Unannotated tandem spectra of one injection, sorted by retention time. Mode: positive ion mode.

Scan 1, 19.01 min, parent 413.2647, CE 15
190.9312 30
206.0099 31
218.8714 35
236.2933 45
240.8776 28
242.7947 30
249.7960 37
253.8527 30
258.8355 26
260.8188 34
261.7680 50
263.1184 49
266.7967 38
266.8252 30
269.8146 39
281.8153 38
285.0699 47
301.1391 42
304.7529 27
307.7814 27
326.8381 33
328.8092 34
335.8277 42
337.8092 32
367.1968 31
376.7789 31
380.7532 44
413.2632 100

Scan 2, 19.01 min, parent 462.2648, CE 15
109.0643 41
119.0877 100
126.0220 48
128.0170 44
131.0867 63
138.0244 41
167.0901 66
177.1265 48
193.0483 63
213.1645 36
239.1778 47
252.0694 78
254.8479 72
262.8622 77
282.2262 44
311.8079 52
312.7918 43
312.7989 40
319.2469 51
325.7178 40
327.7845 37
336.7374 57
337.2559 56
353.7680 38
354.8106 47
375.8715 57
418.7654 54
428.9044 46

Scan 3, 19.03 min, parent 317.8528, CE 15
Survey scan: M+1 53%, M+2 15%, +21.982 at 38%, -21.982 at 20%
112.9005 27
126.8972 25
129.8809 27
160.9030 52
169.8411 35
170.8613 35
171.9203 28
177.8313 35
186.9243 33
190.1737 32
196.9914 52
198.9057 30
199.7953 52
204.8974 47
208.9200 45
213.8451 38
216.8378 100
221.8875 28
233.8338 48
237.8286 33
239.8471 32
255.8169 85
272.8819 52
277.8291 63
301.8412 72
309.7792 43

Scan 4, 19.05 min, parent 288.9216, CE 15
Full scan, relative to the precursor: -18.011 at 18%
102.9803 28
117.9854 33
128.8718 67
128.8964 41
129.8771 22
132.9055 27
139.9554 95
161.1650 28
164.0406 23
172.1628 73
172.8616 38
178.9037 41
195.8851 30
204.8287 36
209.8704 33
211.8770 30
212.8734 56
214.8326 23
214.8662 27
227.8322 36
228.8738 31
229.8777 27
231.0811 30
232.8340 22
247.8897 100
270.8573 23
275.1283 25
286.9735 28

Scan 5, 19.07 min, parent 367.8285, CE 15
133.9142 41
144.9285 87
170.9573 54
196.8781 59
203.8462 70
204.8351 100
205.8026 38
206.8332 43
212.8680 54
216.8487 40
222.1916 41
222.9195 46
231.8389 62
255.1559 38
256.8472 68
256.8612 52
260.8028 62
260.8470 41
262.8347 41
264.7978 40
266.8377 54
267.8483 63
281.8650 38
284.8007 41
287.8249 41
289.3442 51
300.9061 71
351.7518 68

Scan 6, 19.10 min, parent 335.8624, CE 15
112.9167 32
119.0196 26
127.8665 35
149.0247 26
153.9043 44
158.8905 32
162.9136 53
164.9282 45
165.0226 29
169.8914 48
173.8781 30
178.9310 36
189.8459 48
195.0150 27
202.8374 76
204.8485 61
206.0131 100
206.8985 58
208.8300 39
216.8423 27
217.8205 29
221.8999 61
223.0600 42
234.8643 44
236.8528 44
239.0562 85
248.9036 29
276.7878 35

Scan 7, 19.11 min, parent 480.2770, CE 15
103.0521 41
133.1061 37
135.0042 49
136.0582 43
177.0346 84
181.0994 38
189.1328 54
215.1869 100
224.8186 39
225.1660 50
232.0435 37
241.1897 61
250.8826 47
255.8344 39
271.8182 45
272.0414 38
306.8025 54
306.8536 57
319.2440 46
320.2410 68
355.7643 38
367.7402 38
378.7847 45
382.7735 42
398.7271 49
434.7185 43
435.7627 39
459.2288 49

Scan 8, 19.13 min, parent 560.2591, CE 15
126.9458 11
220.9297 7
239.8273 7
272.8191 14
289.0322 8
291.8010 15
295.8016 23
316.7964 9
333.7842 9
335.8192 8
336.7747 7
364.8216 8
392.8600 10
398.9716 10
403.3156 9
410.7160 11
415.7485 10
427.8248 12
427.8922 7
429.7257 9
432.7795 12
455.9016 13
495.7628 12
506.1837 11
529.6910 9
535.7096 13
541.7830 15
560.2532 100

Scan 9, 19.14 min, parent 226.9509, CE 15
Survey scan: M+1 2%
132.9071 22
152.9758 28
187.0503 32
191.2239 100
207.0578 52
215.1393 41

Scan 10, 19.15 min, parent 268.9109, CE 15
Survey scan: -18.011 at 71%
148.8516 78
160.8796 67
160.9199 56
162.8745 39
183.9250 83
192.8576 53
194.8777 64
204.0262 42
210.8752 100
215.0372 69
224.9110 42
225.1217 72
225.9715 42
233.8585 47
250.9140 81

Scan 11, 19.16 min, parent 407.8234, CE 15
155.0807 19
157.0043 23
215.8361 19
234.8408 22
249.8372 22
249.8652 22
254.8426 20
258.8337 26
261.7921 22
264.7952 42
265.7910 20
268.8461 21
276.8135 20
286.7861 31
291.8105 21
310.7946 31
319.8196 20
320.1284 31
325.2428 23
326.8004 100
326.8097 23
330.7803 28
349.7600 29
350.8210 24
360.8658 45
364.8435 23
365.1543 33
372.7695 25

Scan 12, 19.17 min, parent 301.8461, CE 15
128.8727 100
144.8633 24
156.9985 45
163.9124 24
172.9712 53
173.8636 31
175.8838 33
190.8560 40
192.8672 45
194.9051 50
210.8791 34
210.9722 28
214.8291 36
238.8702 28
242.8763 43
244.8795 41
245.7886 24
245.8464 29
267.8537 43
269.8540 50
282.8749 93
283.9780 36

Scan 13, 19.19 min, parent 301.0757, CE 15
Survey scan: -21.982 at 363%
100.9588 43
126.8759 30
128.8737 36
134.9416 42
144.8622 32
160.8611 36
160.8870 42
162.1236 30
167.8459 49
172.8632 28
173.8980 30
182.0064 38
186.8749 60
190.9224 39
195.9041 79
208.8837 100
209.8704 40
212.8481 51
212.8763 58
216.8356 53
216.8918 28
234.8362 64
234.8525 34
244.9071 34
251.8787 42
264.2323 43
265.8756 68
277.9998 42

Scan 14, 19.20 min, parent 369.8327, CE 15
112.0220 30
123.0410 77
138.9113 27
173.8704 26
176.0635 36
189.8271 27
189.9708 37
198.8857 37
214.0033 26
220.8514 26
235.8742 31
246.7813 30
249.8415 33
253.2057 36
256.8503 67
266.8360 52
281.3042 28
281.8357 52
282.8088 41
284.8853 62
286.8104 30
289.8484 100
290.8436 30
301.8070 30
307.7668 37
311.8290 27
335.7725 26
336.8017 37

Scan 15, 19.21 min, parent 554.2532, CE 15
121.1019 57
194.0888 23
226.9109 24
247.1837 29
267.8726 20
290.8362 21
291.0384 40
329.7746 21
336.8179 24
350.8961 22
399.7633 22
400.8123 33
404.9878 30
406.7533 26
407.2471 28
407.7809 20
419.1933 24
421.7815 30
448.7418 29
449.7238 24
454.7388 29
469.7630 30
481.7017 28
490.7249 27
508.7379 26
519.2535 24
548.2377 41
554.2492 100

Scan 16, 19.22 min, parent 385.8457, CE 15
121.1030 51
137.1200 42
140.9780 42
186.9540 39
207.0725 36
214.9156 48
222.8347 52
254.8467 51
254.8522 37
267.8415 46
276.8218 48
277.8322 43
282.8106 70
283.8168 77
283.8562 37
286.7921 38
294.8387 39
295.8416 36
298.2939 42
301.8454 55
323.8237 43
326.8014 65
327.8315 46
335.7925 48
345.8136 38
347.8064 43
349.2809 100
353.7648 36

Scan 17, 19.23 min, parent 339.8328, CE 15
110.1494 52
132.9046 74
157.8992 64
171.8578 69
178.9814 50
192.8305 81
192.9814 59
200.8328 55
203.9992 57
204.8353 45
210.8403 100
213.8819 55
220.8676 69
224.9096 45
225.1234 52
233.8636 45
235.8368 52
237.9282 48
264.7995 43
266.8837 76
274.8848 45
279.9053 50
280.8532 52
284.7930 100
307.8476 95
317.0168 50
319.8528 60
322.8252 76

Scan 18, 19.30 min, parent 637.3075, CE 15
167.1658 69
184.0636 43
269.1293 45
285.1736 45
316.8237 43
324.7922 55
343.8116 60
346.9475 100
348.1040 69
366.7305 43
366.8099 62
366.8509 66
369.2670 43
416.0512 51
416.7492 71
440.7415 62
446.6952 69
454.7266 51
486.7035 75
489.1769 63
494.8257 74
513.7109 72
524.6068 62
558.7194 54
575.1948 46
578.6122 51
582.7097 48
622.6691 45

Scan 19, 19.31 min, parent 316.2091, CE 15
110.9743 33
140.9175 39
170.8766 61
171.8598 41
173.8371 39
177.8859 39
179.8841 51
186.8793 47
189.8290 67
189.8480 84
194.8505 37
211.8475 43
213.8854 37
222.9057 39
228.8013 63
231.8833 67
232.8429 39
235.0909 37
235.1021 45
251.7435 47
251.8719 43
259.8303 39
261.8790 33
272.8812 47
273.8215 41
276.1046 47
279.8189 71
299.9533 100

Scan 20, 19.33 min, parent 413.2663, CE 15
169.9993 47
177.8822 33
209.0828 33
222.8438 66
223.9148 40
234.8674 44
238.8180 50
252.8422 41
269.8025 30
281.8061 84
286.8408 65
288.7580 35
297.7912 31
301.8328 39
305.7945 50
309.8007 80
310.8496 41
317.7899 31
323.7625 42
325.7686 38
355.8076 42
356.2312 34
358.7690 38
360.9827 40
371.8081 65
372.4160 42
396.7956 42
413.2681 100

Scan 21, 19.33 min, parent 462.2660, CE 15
119.0871 44
143.0839 32
155.0844 29
157.1035 35
159.1148 54
162.0775 43
192.0502 39
199.1106 26
209.1363 20
211.1573 20
224.8022 39
227.1409 42
228.9104 31
238.8757 31
255.1741 26
262.8680 20
267.8440 26
269.1875 23
270.7632 26
300.9598 25
319.2407 100
323.3240 25
360.7325 28
387.7749 50
397.7930 20
404.7670 34
416.7804 24
427.7972 20

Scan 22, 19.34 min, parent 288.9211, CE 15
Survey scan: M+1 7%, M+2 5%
107.0188 29
128.9485 39
132.9803 25
151.9047 25
170.8678 39
176.9783 37
186.8763 24
187.8848 38
194.8777 30
195.8685 29
200.8282 39
202.8880 29
203.8833 82
210.8808 72
212.8697 100
216.8292 30
219.7655 29
228.8908 25
229.8770 80
230.8356 32
230.8788 49
232.8289 33
243.8514 25
250.8443 24
252.9065 67
253.8217 38
261.7868 28
278.9066 54

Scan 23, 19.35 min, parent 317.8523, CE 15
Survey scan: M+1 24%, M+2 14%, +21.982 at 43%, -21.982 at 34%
112.8982 35
138.9096 22
139.8902 22
157.8635 21
160.0073 25
165.1666 24
180.8932 66
180.8985 95
191.8276 21
194.0803 33
195.8808 31
197.8504 21
202.9545 24
212.1467 22
212.8412 25
229.8538 26
231.8494 39
233.8620 100
236.8867 25
254.8854 33
255.8777 24
259.8138 22
274.8170 22
278.8583 24
284.8744 25
298.8717 36
301.8996 60

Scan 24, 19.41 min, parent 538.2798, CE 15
148.0055 100
204.8381 35
268.8976 47
274.8060 31
285.8834 42
289.2115 48
316.0345 28
326.9556 38
334.9105 50
337.2550 31
338.8329 33
340.3284 64
341.7896 28
345.2083 40
386.7741 31
398.8098 38
412.7439 36
413.2663 39
416.7403 31
416.7839 32
424.7603 32
461.8086 43
473.7436 32
484.2475 33
486.2609 38
502.2587 50
503.2692 32
523.7672 31

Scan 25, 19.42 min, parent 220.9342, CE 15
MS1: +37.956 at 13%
111.8958 94
120.1029 100
164.8328 100

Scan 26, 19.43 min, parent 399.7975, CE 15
104.0477 57
173.8639 52
180.9221 50
200.8175 50
234.8677 55
235.8345 73
248.8252 50
248.8580 55
249.8390 100
250.8153 70
250.8304 52
263.7994 100
264.8983 50
268.8042 55
274.8314 64
279.8136 82
280.9067 66
295.8191 80
300.8114 52
304.3450 80
306.7748 93
308.8109 50
313.8060 100
319.8575 59
325.7910 61
325.7988 80
325.8521 80
398.1221 68

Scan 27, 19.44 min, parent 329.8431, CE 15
114.9369 54
170.9252 33
171.9325 41
180.0942 36
195.9062 49
198.8703 30
200.8818 40
204.8321 47
205.1351 51
207.8332 55
216.1050 40
217.8389 68
217.8476 31
232.8272 42
238.8535 30
249.8283 46
250.8364 33
251.8501 82
254.8414 36
269.8323 70
269.8580 32
270.8889 41
282.8328 32
284.7946 43
287.8497 47
288.8531 100
291.1613 46
314.0664 32

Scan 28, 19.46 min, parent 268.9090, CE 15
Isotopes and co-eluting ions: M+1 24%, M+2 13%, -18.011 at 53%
156.8881 33
166.8892 57
171.8594 88
181.1031 24
186.8676 27
187.8588 26
192.8700 38
193.8690 34
198.9288 79
208.8704 45
208.8806 34
210.8817 31
212.8351 41
212.8731 34
221.7504 28
222.8812 24
224.9159 36
252.9100 50
253.8699 100

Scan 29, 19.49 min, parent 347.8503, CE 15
136.0667 31
136.9298 20
144.1001 22
199.7956 20
204.8333 100
204.8373 46
222.8419 24
227.8767 28
231.0183 31
249.8344 30
250.8356 22
251.8197 34
251.8345 18
254.8566 20
257.8555 20
260.8058 25
261.8178 19
266.8325 29
274.8314 22
284.8339 18
288.8501 28
289.8352 32
302.8012 36
303.8192 20
311.8381 30
317.1418 23
328.8077 27
333.0133 18

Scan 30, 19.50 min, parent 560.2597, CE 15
190.9653 7
209.8496 7
216.9743 8
220.9387 8
224.8277 6
270.7593 7
318.7483 14
325.3493 12
358.9616 18
359.9110 8
368.7622 12
399.7839 7
407.7837 7
423.7114 8
424.7831 7
429.2000 7
434.9240 7
439.7595 9
444.7472 7
471.5122 16
486.1974 7
506.7171 8
513.7468 10
514.7231 9
528.5242 7
543.2401 10
544.2459 8
560.2621 100

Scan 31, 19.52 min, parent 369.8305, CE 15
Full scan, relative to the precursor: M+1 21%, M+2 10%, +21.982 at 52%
136.0608 39
136.9050 46
158.9310 39
169.8439 43
188.8416 67
194.8772 38
200.0399 61
206.9019 51
215.8580 61
232.8323 66
245.0919 39
249.8087 56
258.8461 56
265.8088 44
265.8473 33
267.8431 34
267.8867 69
268.9999 59
284.8265 100
284.8781 85
291.8367 80
302.8550 72
304.8409 36
311.3002 59
312.0843 64
312.7985 48
313.7967 48
354.8077 62

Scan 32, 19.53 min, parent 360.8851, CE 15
136.0601 37
140.9288 76
153.0596 54
162.9123 36
178.9057 53
188.1067 100
193.8475 58
203.0498 52
203.8646 56
204.8280 39
209.8388 36
210.9014 36
225.8323 63
256.8270 56
258.8398 42
263.7960 85
265.8312 64
272.8717 73
275.8050 49
276.8469 37
279.3162 56
279.8549 42
292.8919 46
304.7967 37
305.8224 37
316.8042 58
338.8022 90
344.8229 51

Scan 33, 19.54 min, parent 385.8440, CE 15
119.0366 40
140.9178 34
144.8627 47
150.8800 44
174.9013 40
215.0344 40
230.8423 45
233.8613 36
254.8357 46
254.8451 56
254.8519 59
256.8373 40
256.8533 100
257.8531 55
260.8492 44
260.8804 58
274.8589 39
282.7954 45
294.8388 70
297.2164 59
298.8501 45
299.8611 41
311.7636 41
316.8296 52
322.8304 51
323.8372 52
332.8041 55
335.0107 49

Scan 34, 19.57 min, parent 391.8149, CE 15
137.0255 30
139.0064 32
145.1899 36
149.0251 71
156.0824 36
156.8899 100
157.8953 50
164.9271 31
174.9027 31
175.0125 45
185.0256 39
185.1357 36
194.8825 32
201.0615 31
212.8803 38
234.9115 44
249.8154 38
260.8657 42
267.8079 39
279.7479 38
285.8080 43
286.7836 37
298.8740 32
306.8665 29
337.0185 31
344.8442 31
349.0239 33
349.0317 48

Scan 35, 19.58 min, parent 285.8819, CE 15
116.9313 20
117.9345 9
127.0570 17
135.0815 9
153.0704 13
159.1184 11
163.0841 16
164.9162 19
172.8618 8
175.0009 10
176.8653 18
187.1500 24
188.8309 9
192.8691 16
194.8655 11
196.8699 17
196.8935 9
207.8659 10
209.8735 100
210.8726 30
211.8644 25
212.8732 14
226.8945 12
227.8949 20
229.8836 17
246.8917 13
248.8425 9
250.8954 14

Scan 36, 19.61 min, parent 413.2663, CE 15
156.0429 25
196.2040 26
196.8839 30
204.8321 100
218.8412 41
223.1035 28
228.0317 28
242.8670 45
248.8012 32
264.7958 34
265.8088 52
267.9299 28
281.8246 27
283.8187 22
286.9151 25
290.8780 22
307.7516 22
311.7430 22
313.8237 27
330.7931 57
330.8256 25
348.2973 23
348.8391 25
349.8246 28
355.8118 41
357.8078 35
366.7595 27
413.2629 87

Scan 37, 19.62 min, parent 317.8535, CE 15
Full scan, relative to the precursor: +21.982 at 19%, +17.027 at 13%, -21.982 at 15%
118.8975 62
136.0305 38
144.9343 79
172.8641 74
175.7911 64
181.0216 87
185.7810 49
186.8745 74
194.8410 67
198.8832 64
200.8726 72
204.8942 49
206.8174 51
209.8789 54
213.8410 51
215.7695 56
224.8296 44
229.8670 97
231.8895 62
232.9099 87
237.8782 54
259.8401 44
260.8303 44
260.8437 41
262.9506 67
263.1766 100
267.0946 87
281.6961 41

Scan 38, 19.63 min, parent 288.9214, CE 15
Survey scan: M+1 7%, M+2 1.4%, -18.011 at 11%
109.8685 24
116.9431 24
127.8652 93
129.8745 45
131.9502 31
138.9368 24
139.8846 36
162.9372 50
167.8639 36
173.0806 59
173.8667 28
183.0947 29
187.8745 45
211.8607 100
211.8700 28
211.8858 36
212.8667 36
214.8862 57
215.0620 41
218.8661 40
225.7879 67
229.8756 64
247.0263 40
250.1171 38
254.8462 36
266.9361 38

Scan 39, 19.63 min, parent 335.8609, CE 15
117.9107 13
132.9047 17
144.9317 29
149.9156 33
156.8931 23
171.8608 22
178.0460 15
188.8391 100
188.8577 30
196.9149 21
206.8953 14
214.8277 28
215.8677 19
217.8808 25
233.8372 25
234.9717 17
249.1649 21
253.1628 29
266.7896 17
271.8665 29
273.8430 30
277.8323 27
280.8575 27
297.8447 22
298.9018 15
299.8474 18
301.8602 15
328.2197 24

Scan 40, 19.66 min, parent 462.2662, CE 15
120.0873 46
136.0618 100
154.0823 36
154.8956 43
162.0802 42
175.1127 46
183.1175 47
199.1527 90
206.0631 47
226.9173 46
264.2682 40
264.8836 44
278.8669 52
292.7850 51
319.2336 48
319.2476 44
331.7869 53
337.2512 51
338.2498 59
338.2609 57
351.0789 65
355.8040 38
359.7715 67
366.2578 42
373.8822 70
383.7211 37
386.0103 51
462.2593 78

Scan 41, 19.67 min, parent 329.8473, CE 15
107.0868 74
132.9594 79
170.9228 77
172.8862 67
173.8736 51
178.9083 65
189.8670 53
195.8826 65
204.8270 51
206.8401 100
209.8672 80
212.8795 70
214.2325 77
220.8839 58
220.9353 77
227.8785 51
235.8468 51
241.8394 67
243.8557 51
249.8342 58
250.8114 98
262.8603 88
267.8967 63
269.9296 65
274.3253 81
287.8477 95
288.8585 56
290.8796 51

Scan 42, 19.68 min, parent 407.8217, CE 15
112.0071 46
139.9688 49
154.9364 49
195.9524 34
204.8340 72
206.8199 72
221.9018 55
227.8302 34
229.1955 45
231.8084 43
235.0238 43
244.8192 61
246.8022 33
254.9003 42
260.8402 33
264.7976 100
281.7990 49
282.8148 71
310.8929 38
325.2585 68
327.8062 78
329.8087 42
330.8016 37
332.0954 34
332.7867 36
339.8254 45
340.7976 86
392.7682 54

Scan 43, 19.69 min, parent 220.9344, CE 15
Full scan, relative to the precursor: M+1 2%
168.9928 100

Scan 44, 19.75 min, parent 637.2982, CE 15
124.8626 76
154.9977 56
348.7584 44
367.8845 63
381.6835 63
383.8901 46
384.9441 48
386.7913 41
417.8789 54
424.6586 43
440.8188 43
443.8031 63
454.6684 43
485.6906 52
502.8939 67
515.2687 41
523.7374 48
527.6403 100
528.7559 41
536.0884 63
556.1993 50
576.1675 61
581.2312 50
592.1860 89
593.6870 50
593.7454 59
620.6224 41
622.6550 43

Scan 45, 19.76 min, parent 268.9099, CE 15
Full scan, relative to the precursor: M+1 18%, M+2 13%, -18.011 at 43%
118.9213 44
144.0600 26
150.9142 20
162.9291 27
168.8670 18
168.9219 24
171.8613 19
172.1214 25
176.9338 26
189.8670 81
190.8667 20
191.9037 36
198.9259 24
205.8655 22
206.9343 35
207.8821 20
208.8860 70
209.0726 20
209.8742 100
212.8700 26
222.9090 52
225.0137 22

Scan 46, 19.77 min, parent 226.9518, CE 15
121.0674 60
122.9244 34
132.9021 34
167.8746 100
190.9301 30

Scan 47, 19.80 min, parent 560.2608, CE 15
136.0563 11
158.9118 8
222.8840 14
287.0099 7
288.9225 7
292.8495 15
313.8161 7
315.7835 8
334.9233 9
355.7997 10
362.8201 11
407.8207 7
408.7439 7
409.7918 8
427.7813 9
429.8357 10
431.7529 7
431.8426 8
435.6846 13
447.1554 8
447.7754 13
449.1915 11
462.9223 16
473.8047 7
478.7023 11
519.0282 7
560.2560 50
560.2646 100

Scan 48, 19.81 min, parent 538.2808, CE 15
136.0577 31
235.8670 22
282.1940 49
301.2800 22
328.9368 24
330.7680 24
339.8731 26
340.7974 26
340.8362 48
354.8087 23
356.8056 78
358.2505 32
380.3595 72
383.2275 23
388.8046 33
395.2549 64
426.9125 24
461.7271 29
478.7803 25
480.7766 24
483.7234 41
486.0192 28
502.2574 40
503.2566 54
504.2626 46
506.8493 28
519.7287 33
520.2616 100

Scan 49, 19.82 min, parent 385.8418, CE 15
102.9138 54
175.1061 49
175.9998 56
176.9037 81
210.8801 35
211.8508 35
219.8114 68
233.8473 42
235.9643 35
254.8499 53
260.8950 53
264.7881 52
264.8085 88
265.7853 55
265.8018 42
272.8568 40
282.8116 100
286.7941 40
294.8050 53
304.7989 67
304.8626 68
323.8291 91
325.3574 37
327.8138 49
343.8422 47
369.8114 37
370.8521 42
371.8102 40

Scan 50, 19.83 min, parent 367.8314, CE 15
130.9167 26
134.9103 22
136.0614 24
141.9720 27
152.9028 26
171.8551 30
190.9715 36
195.8981 34
196.8952 48
203.8074 27
204.8334 100
234.8373 21
248.8349 39
260.8445 33
260.8896 33
263.7880 24
263.8421 21
268.8471 30
274.1184 28
278.7814 37
290.8110 24
295.8192 27
302.8609 38
307.8552 24
312.7957 28
323.8233 65
324.8373 22
334.7830 26

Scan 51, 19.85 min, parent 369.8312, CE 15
111.8626 34
112.0499 70
118.9203 74
149.0652 34
152.0662 54
156.8877 46
167.1573 100
171.9125 45
199.1510 35
201.9054 57
206.8533 88
212.8879 35
223.8530 32
244.8462 41
246.8607 34
248.9224 46
251.8270 41
264.8764 31
266.8043 31
284.8832 34
285.2805 43
286.7997 35
288.7698 51
305.6657 41
309.1527 54
312.8218 36
328.8128 89
333.8961 39

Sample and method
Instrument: Waters SYNAPT G2-S
